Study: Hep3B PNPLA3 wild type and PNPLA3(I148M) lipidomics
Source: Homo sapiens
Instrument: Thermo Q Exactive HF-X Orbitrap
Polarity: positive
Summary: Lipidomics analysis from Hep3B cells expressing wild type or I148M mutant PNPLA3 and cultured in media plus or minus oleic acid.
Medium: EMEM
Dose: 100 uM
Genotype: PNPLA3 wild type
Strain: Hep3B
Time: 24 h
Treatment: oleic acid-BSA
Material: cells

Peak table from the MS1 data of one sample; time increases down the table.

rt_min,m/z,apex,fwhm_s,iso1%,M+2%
7.90,836.5433,2.2e6,7,52,19
7.90,337.2734,9.5e5,7,21,-
7.90,819.5165,5.7e5,7,47,15
8.04,720.5160,6.4e5,12,45,-
8.05,366.3728,8.8e5,8,25,-
8.07,778.5131,6.3e5,7,45,17
8.15,661.5276,1.1e6,13,40,10
8.24,676.4910,9.3e5,19,46,11
8.25,822.5644,5.5e5,16,53,-
8.29,886.5588,1.3e6,7,56,20
8.29,798.5638,1.1e6,20,47,-
8.29,862.5590,6.7e5,11,59,18
8.30,824.5794,6.4e5,37,-,-
8.30,722.5331,5.1e5,12,44,-
8.36,812.5432,2.5e6,7,47,15
8.36,795.5163,7.1e5,6,46,-
8.36,852.5535,5.6e5,11,56,-
8.38,339.2892,1.4e6,8,26,-
8.38,359.2577,9.9e5,6,25,-
8.38,777.5814,5.4e5,15,-,-
8.39,719.5701,7.0e5,17,47,-
8.42,776.5778,1.1e6,21,-,-
8.51,788.5444,9.5e5,8,49,-
8.51,687.5434,7.3e5,23,39,-
8.54,850.2510,8.8e5,6,79,60
8.60,717.5540,2.1e6,11,42,-
8.60,429.3726,1.4e6,7,-,-
8.60,430.3794,1.2e6,8,31,-
8.60,469.3651,9.8e5,6,39,-
8.60,448.3907,7.3e5,9,34,-
8.60,271.1514,7.3e5,170,-,-
8.60,680.5777,7.1e5,18,28,-
8.63,710.4749,5.2e5,7,48,-
8.68,679.5747,1.3e6,21,-,-
8.69,888.5748,7.1e5,6,63,21
8.69,829.5565,5.3e5,13,-,-
8.74,659.6000,7.6e5,24,-,-
8.75,812.5431,2.6e6,7,49,-
8.75,313.2734,1.3e6,7,17,-
8.75,828.5529,9.7e5,17,-,-
8.75,795.5161,7.2e5,7,51,22
8.77,639.5820,1.3e6,25,53,-
8.77,498.4513,9.4e5,7,35,-
8.77,520.4334,8.2e5,8,32,-
8.79,1022.6623,8.2e5,7,67,23
8.80,736.4900,2.3e6,7,56,16
8.80,566.4539,1.7e6,19,33,9
8.80,352.2454,5.3e5,14,-,-
8.81,874.5433,7.6e5,6,51,20
8.81,597.4875,5.9e5,6,39,-
8.83,657.5925,5.4e6,25,46,-
8.86,674.6192,9.1e5,24,-,-
8.88,738.5284,8.9e5,7,39,-
8.88,721.5010,5.1e5,11,49,-
8.89,800.5191,2.3e6,14,51,22
8.89,854.5689,9.7e5,11,73,-
8.89,285.2421,6.9e5,9,-,-
8.91,780.5434,4.6e6,18,24,-
8.92,728.5218,4.4e6,62,43,-
8.92,803.5211,4.1e6,6,38,12
8.92,859.4817,1.8e6,6,48,18
8.92,637.6238,1.2e6,24,52,18
8.92,860.6081,1.1e6,6,55,-
8.92,866.5886,7.3e5,8,48,-
8.92,882.5894,7.1e5,5,57,-
8.92,865.5704,6.5e5,7,-,-
8.93,900.5586,4.5e6,5,47,13
8.93,623.5025,3.7e6,5,39,10
8.93,702.5057,2.8e6,15,37,-
8.93,750.5638,2.3e6,8,41,19
8.93,1659.0841,1.7e6,6,102,49
8.93,865.4958,1.5e6,13,42,15
8.93,883.5324,1.3e6,5,49,-
8.93,878.5684,1.2e6,9,61,24
8.93,649.5184,1.1e6,6,54,19
8.93,712.5261,1.0e6,9,36,-
8.93,1664.0371,8.4e5,6,120,48
8.93,1496.0671,7.7e5,5,92,56
8.93,905.5142,5.3e5,6,-,-
8.95,722.5329,9.8e5,9,55,-
8.95,825.5830,6.0e5,10,-,-
8.95,894.5848,6.0e5,9,50,-
8.95,214.3948,5.2e5,13,-,-
8.97,697.5248,5.6e6,7,40,8
8.97,508.4723,5.3e5,7,-,-
8.98,782.4962,1.7e6,9,50,13
9.01,290.2687,5.6e5,141,18,-
9.03,271.1514,6.2e5,43,-,-
9.07,352.2455,5.6e5,47,-,-
9.09,679.5756,9.5e5,16,-,-
9.09,798.5658,8.1e5,44,-,-
9.10,808.5122,2.4e6,8,50,15
9.10,772.5485,5.6e5,22,50,-
9.12,657.5924,4.6e6,35,49,12
9.15,639.5824,1.1e6,33,-,-
9.15,706.4799,8.0e5,8,59,-
9.17,637.6242,1.0e6,28,46,13
9.17,1153.7193,1.0e6,6,78,22
9.17,690.5049,5.7e5,42,45,-
9.18,864.5739,6.1e5,10,-,-
9.18,531.4077,5.8e5,11,47,-
9.20,674.6198,6.9e5,28,-,-
9.21,311.2577,5.8e6,14,22,3
9.21,747.5166,3.5e6,14,42,11
9.21,683.6084,2.3e6,84,52,-
9.21,769.4988,1.6e6,15,44,16
9.23,814.5586,7.0e6,7,52,-
9.23,700.4886,3.9e6,13,37,-
9.23,797.5317,2.1e6,7,36,-
9.23,824.5822,9.1e5,18,-,-
9.23,739.5146,6.7e5,9,61,25
9.23,717.6124,6.0e5,85,-,-
9.24,736.4906,6.9e6,7,47,13
9.24,361.2733,2.9e6,7,28,-
9.24,819.5141,8.9e5,7,56,-
9.26,707.0213,5.3e5,9,-,-
9.27,696.1594,5.1e5,9,-,-
9.29,781.5302,9.3e5,6,39,-
9.29,682.5615,9.2e5,5,-,-
9.29,659.5125,8.5e5,31,28,-
9.30,700.5716,6.2e5,5,-,-
9.32,854.5689,3.8e6,13,55,22
9.33,766.5379,4.1e6,15,45,-
9.33,823.5467,1.5e6,7,37,-
9.33,845.5303,8.9e5,8,53,-
9.33,634.4797,7.0e5,13,-,-
9.33,1010.6624,6.5e5,6,55,-
9.35,840.5742,6.9e6,7,51,15
9.35,387.2890,3.0e6,7,27,-
9.41,337.2733,7.0e6,8,24,-
9.41,773.5318,4.3e6,7,43,13
9.41,826.5348,3.8e6,12,47,13
9.41,900.5595,3.4e6,5,43,17
9.41,623.5027,2.8e6,5,44,8
9.41,795.5146,2.1e6,7,40,-
9.41,883.5327,1.1e6,5,59,-
9.41,784.4861,7.3e5,15,-,-
9.41,905.5156,5.3e5,7,49,-
9.42,764.5113,1.9e6,15,21,-
9.42,812.5221,6.6e5,6,71,-
9.42,621.4864,5.9e5,14,-,-
9.44,874.5569,1.2e6,11,52,-
9.44,816.5736,9.4e5,8,50,26
9.44,717.5254,7.1e5,19,-,-
9.44,698.5563,6.9e5,10,54,-
9.44,720.5370,6.2e5,8,-,-
9.46,880.5852,1.1e6,12,51,-
9.46,363.2889,8.0e5,7,-,-
9.48,776.5187,1.9e6,14,59,-
9.50,727.5729,1.4e6,11,43,-
9.50,748.5523,1.3e6,22,51,-
9.50,716.5210,1.3e6,41,-,-
9.50,663.4774,5.4e5,6,-,-
9.50,794.4922,5.2e5,15,-,-
9.51,742.4772,1.2e6,15,48,17
9.53,926.5744,4.4e6,5,52,15
9.53,649.5181,2.9e6,5,52,14
9.53,909.5470,1.2e6,5,62,16
9.53,682.4803,7.2e5,7,44,-
9.55,699.0871,8.8e5,9,-,-
9.55,710.0210,8.2e5,9,-,-
9.55,931.5278,6.8e5,5,50,-
9.56,708.4794,7.3e5,10,51,-
9.58,704.5789,1.3e6,15,48,-
9.58,704.5941,1.2e6,15,-,-
9.58,750.5069,1.1e6,9,62,-
9.58,705.5534,8.6e5,4,-,-
9.59,830.4977,1.2e6,8,49,18
9.59,623.5020,1.1e6,9,47,-
9.59,566.4183,7.1e5,7,35,-
9.61,677.5587,2.8e6,14,43,22
9.62,712.4904,3.2e6,8,44,13
9.62,608.4640,8.3e5,13,34,-
9.64,662.4748,9.5e5,16,-,-
9.64,700.5266,8.9e5,17,-,-
9.64,704.4491,6.6e5,14,-,-
9.65,524.5037,5.4e5,8,-,-
9.67,830.5688,5.7e6,15,55,17
9.68,924.2690,5.9e5,6,-,-
9.70,726.5432,9.3e5,16,-,-
9.70,925.2690,6.7e5,5,87,36
9.71,856.5111,1.4e6,7,62,19
9.71,650.5216,6.8e5,14,-,-
9.71,736.5460,6.3e5,17,-,-
9.71,743.5405,5.9e5,31,-,-
9.71,663.6394,5.5e5,64,-,-
9.73,214.3977,6.3e5,25,-,-
9.74,753.5229,7.4e6,24,-,-
9.74,1040.6726,8.8e5,7,55,-
9.76,859.5326,6.2e6,5,49,15
9.76,803.5387,3.8e6,12,-,-
9.76,788.5220,3.3e6,9,64,12
9.76,881.5148,2.0e6,5,41,-
9.76,1244.7823,1.2e6,8,79,-
9.76,888.4957,5.0e5,12,62,-
9.77,1227.7567,3.0e6,7,66,38
9.77,768.4929,1.8e6,14,-,-
9.77,778.5614,1.6e6,6,46,-
9.77,1249.7373,1.4e6,6,67,-
9.77,761.5325,6.7e5,9,60,-
9.77,1510.0837,6.1e5,8,-,-
9.77,369.3511,6.0e5,17,-,-
9.79,523.4721,1.4e6,8,32,-
9.79,325.2733,1.4e6,10,23,-
9.79,597.4875,8.6e5,9,-,-
9.80,730.5971,1.4e6,20,-,-
9.80,750.5636,1.1e6,11,58,-
9.80,799.5482,9.3e5,9,-,-
9.80,388.2924,6.4e5,11,-,-
9.80,760.4874,6.1e5,6,-,-
9.80,676.5255,5.7e5,20,-,-
9.80,598.4909,5.5e5,6,-,-
9.80,766.5951,5.1e5,19,-,-
9.82,711.5403,6.4e6,9,42,10
9.82,688.4906,2.5e6,17,47,-
9.82,363.2889,1.9e6,8,26,-
9.82,774.5727,1.8e6,23,52,-
9.82,823.5482,1.8e6,6,43,-
9.82,721.5860,9.6e5,11,-,-
9.82,769.4976,9.0e5,42,36,-
9.82,822.5288,5.4e5,13,-,-
9.83,339.2890,7.0e6,12,22,-
9.83,840.5737,6.1e6,6,59,15
9.83,816.5739,4.3e6,7,45,-
9.83,856.5846,3.6e6,16,58,21
9.83,742.5374,1.1e6,44,-,-
9.83,1460.0684,8.6e5,9,79,-
9.83,821.5296,6.0e5,9,-,-
9.83,784.5668,5.0e5,9,-,-
9.85,387.2887,2.8e6,6,-,-
9.85,845.5296,6.8e5,7,-,-
9.85,731.6010,6.5e5,18,-,-
9.86,852.5591,4.8e6,8,45,-
9.86,730.4611,1.9e6,20,48,-
9.86,736.3441,1.2e6,18,-,-
9.86,838.5572,1.2e6,8,53,-
9.86,724.7974,1.2e6,15,-,-
9.86,1615.0778,1.1e6,7,110,56
9.86,214.3943,9.8e5,11,-,-
9.88,907.5301,6.6e6,7,49,16
9.88,1787.1170,3.1e6,4,85,55
9.88,734.5502,9.3e5,20,-,-
9.88,826.5939,6.5e5,8,-,-
9.89,923.4959,1.3e6,8,47,-
9.89,1770.0924,1.1e6,4,72,52
9.89,929.5119,1.1e6,7,43,-
9.89,786.5995,7.6e5,50,55,-
9.89,902.8153,5.6e5,19,-,-
9.91,721.5019,1.2e6,15,42,-
9.91,1669.0549,6.1e5,4,97,-
9.91,1619.0391,5.9e5,6,90,-
9.92,848.5438,5.2e5,7,-,-
9.92,725.7913,5.2e5,15,-,-
9.93,792.5532,5.4e6,14,55,-
9.93,599.5032,2.8e6,9,41,-
9.93,814.5358,6.0e5,9,45,-
9.95,806.4954,1.7e6,8,53,-
9.95,282.2788,6.6e5,46,-,-
9.97,928.5909,2.7e6,7,58,26
9.97,651.5343,2.0e6,5,55,11
9.97,756.4758,1.1e6,13,-,-
9.97,911.5647,9.4e5,6,47,-
9.97,536.5034,5.3e5,16,-,-
9.98,719.5705,2.2e6,10,43,-
9.98,720.4954,1.4e6,6,-,-
10.00,724.6025,1.0e6,21,-,-
10.03,714.5054,4.5e6,9,40,-
10.04,778.5354,5.9e6,17,46,-
10.04,854.4922,5.6e5,6,-,-
10.04,794.5075,5.2e5,12,-,-
10.06,750.5077,3.5e6,8,44,-
10.06,832.5100,3.1e6,8,46,-
10.06,878.5748,3.0e6,7,49,15
10.06,601.5182,2.9e6,7,48,9
10.06,861.5475,9.9e5,7,49,-
10.06,1620.0479,7.3e5,6,124,55
10.06,848.4748,5.6e5,12,76,-
10.07,764.5476,2.2e6,7,48,-
10.07,738.5302,1.8e6,8,53,-
10.07,214.3949,7.7e5,5,-,-
10.07,1570.0336,5.2e5,4,-,-
10.09,818.5686,4.2e6,13,48,16
10.09,715.5738,3.1e6,16,53,14
10.09,722.5693,7.4e5,18,-,-
10.09,695.5315,5.1e5,12,-,-
10.10,576.5063,3.5e6,17,-,-
10.10,782.4932,8.4e5,10,-,-
10.10,1590.0732,5.6e5,7,128,99
10.10,280.2632,5.3e5,14,-,-
10.12,780.6187,2.0e6,13,-,-
10.12,1561.1021,1.6e6,10,57,-
10.12,409.7536,5.0e5,11,-,-
10.13,825.5944,1.4e6,10,-,-
10.13,883.6035,7.8e5,13,-,-
10.13,1540.0538,7.4e5,5,-,-
10.13,734.5676,5.6e5,6,-,-
10.13,780.1600,5.5e5,12,-,-
10.15,803.0368,7.1e5,8,-,-
10.15,786.5603,5.3e5,11,-,-
10.16,836.5436,4.7e6,10,50,18
10.16,1041.7028,3.4e6,7,57,17
10.16,1046.6581,3.1e6,8,54,27
10.16,818.5080,3.1e6,13,60,30
10.16,520.5081,1.8e6,7,28,-
10.16,1006.6677,1.2e6,8,69,-
10.16,938.5098,1.0e6,10,-,-
10.16,870.5225,9.6e5,12,-,-
10.16,780.1460,5.4e5,10,-,-
10.18,824.5908,2.4e6,12,-,-
10.18,774.2176,2.2e6,10,-,-
10.18,786.9690,2.1e6,10,-,-
10.18,1560.1002,1.5e6,9,-,-
10.18,882.5985,1.3e6,10,-,-
10.18,787.9828,1.1e6,9,-,-
10.18,781.6239,1.1e6,11,-,-
10.18,775.2072,1.0e6,11,-,-
10.18,791.5422,9.0e5,12,62,-
10.18,780.9638,5.8e5,8,-,-
10.18,799.5299,5.6e5,9,-,-
10.19,776.5210,4.6e6,8,51,-
10.19,747.5169,1.4e6,16,55,-
10.19,835.5879,1.0e6,13,-,-
10.19,816.0446,8.6e5,7,-,-
10.19,1588.1229,6.7e5,8,-,-
10.21,814.5597,3.0e6,7,55,-
10.21,1586.1141,1.3e6,9,-,-
10.22,524.5038,1.4e6,6,-,-
10.22,790.5323,1.1e6,9,-,-
10.22,577.5102,8.0e5,16,-,-
10.22,717.6121,6.1e5,21,-,-
10.22,1548.0204,5.9e5,7,-,-
10.24,850.6048,1.5e6,12,62,-
10.24,214.3972,1.2e6,21,-,-
10.24,1613.1343,6.2e5,6,-,-
10.24,201.6384,5.4e5,15,-,-
10.25,786.5296,5.6e6,8,49,-
10.25,844.5259,2.0e6,10,64,32
10.25,1518.0530,1.7e6,5,115,-
10.25,1587.1202,1.2e6,11,-,-
10.25,831.5621,8.7e5,13,-,-
10.25,201.6436,5.2e5,15,-,-
10.26,597.4872,6.4e6,7,42,12
10.26,570.5465,4.5e6,5,31,10
10.26,847.6011,3.0e6,6,55,-
10.26,760.4846,2.8e6,5,-,-
10.26,1544.0690,2.2e6,12,100,52
10.26,799.9155,1.5e6,13,-,-
10.26,389.3044,1.5e6,9,34,-
10.26,813.3077,1.4e6,13,-,-
10.26,824.5419,1.3e6,17,-,-
10.26,1476.0041,1.2e6,4,98,60
10.26,385.2733,1.0e6,9,30,-
10.26,800.9064,8.6e5,13,-,-
10.26,825.5566,8.5e5,8,-,-
10.26,814.3215,7.1e5,17,-,-
10.26,732.6728,6.6e5,7,-,-
10.26,1566.0490,5.7e5,6,90,-
10.26,744.4088,5.7e5,6,-,-
10.28,842.5887,3.6e6,9,52,17
10.28,840.5749,1.9e6,7,45,-
10.28,884.6063,1.3e6,10,60,-
10.28,341.3049,7.4e5,11,-,-
10.28,1612.1298,5.6e5,9,-,-
10.28,790.5908,5.3e5,48,-,-
10.30,707.6054,3.1e6,17,-,-
10.31,866.5901,2.4e6,7,51,-
10.31,1502.0207,2.0e6,7,82,53
10.31,367.3203,8.5e5,7,-,-
10.31,849.5578,5.9e5,14,-,-
10.32,1575.0440,5.1e5,13,-,-
10.34,720.5441,7.1e6,23,-,-
10.34,664.5264,2.5e6,17,49,-
10.34,878.5738,2.2e6,7,51,-
10.34,1570.0841,2.0e6,11,113,67
10.34,708.6093,1.7e6,17,30,-
10.34,702.5348,1.1e6,87,65,-
10.34,758.3808,1.1e6,7,-,-
10.34,770.7366,1.0e6,8,-,-
10.34,752.5574,8.6e5,13,49,-
10.34,483.4082,5.5e5,19,-,-
10.34,541.4502,5.2e5,31,-,-
10.35,749.5324,5.3e6,8,42,15
10.35,727.6698,1.0e6,15,-,-
10.35,861.5470,8.8e5,4,55,-
10.37,1528.0369,5.4e6,5,97,56
10.37,601.5182,3.6e6,11,55,-
10.37,1513.0432,1.3e6,9,113,47
10.37,771.5145,1.3e6,10,35,-
10.37,1521.0689,1.0e6,10,-,-
10.37,808.4847,7.1e5,5,-,-
10.37,802.4729,7.1e5,7,53,-
10.38,786.4996,6.3e6,7,43,15
10.38,721.5477,1.6e6,20,-,-
10.38,1482.0524,8.4e5,7,97,-
10.38,1550.0176,7.3e5,4,65,-
10.38,574.4462,6.7e5,11,-,-
10.38,1651.0766,6.4e5,4,-,-
10.38,771.7516,5.7e5,5,-,-
10.38,338.3412,5.3e5,20,-,-
10.40,1539.0615,3.6e6,7,87,51
